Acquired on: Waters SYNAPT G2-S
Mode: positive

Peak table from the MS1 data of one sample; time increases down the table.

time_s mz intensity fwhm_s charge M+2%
541 838.653 3.4e2 12 1 -
541 218.156 3.1e2 8 - -
541 508.380 3.0e2 11 - -
542 526.431 6.7e3 4 1 -
542 337.234 2.3e3 5 - -
542 361.366 6.8e2 15 - -
542 820.558 3.8e2 19 - -
543 421.352 7.5e3 4 1 -
543 482.404 6.3e3 3 1 -
543 438.378 4.8e3 4 1 -
543 896.461 3.0e3 3 - -
543 311.255 2.9e3 4 - -
543 355.282 2.3e3 4 - -
543 465.377 2.0e3 3 1 -
543 151.097 1.5e3 4 - -
543 171.138 1.4e3 4 - -
543 333.298 1.4e3 4 - -
543 371.256 1.1e3 4 - -
543 195.123 9.7e2 12 - -
543 415.282 6.8e2 9 - -
543 443.335 6.5e2 5 - -
543 459.305 6.0e2 6 - -
543 239.149 5.6e2 10 - -
543 124.087 5.3e2 46 - -
543 557.409 4.2e2 30 - -
543 228.202 4.0e2 15 - -
543 682.507 3.8e2 18 - -
544 411.393 7.9e2 8 - -
544 441.297 6.8e2 4 - -
544 720.299 6.2e2 3 - -
544 838.662 4.8e2 12 1 -
544 578.660 4.3e2 22 - -
544 490.214 3.7e2 3 - -
544 459.286 3.3e2 6 - -
545 282.279 1.7e3 6 - -
545 788.606 1.2e3 4 1 -
545 864.676 1.1e3 33 1 -
545 271.283 1.0e3 3 - -
545 480.329 6.0e2 6 - -
545 536.615 4.2e2 6 - -
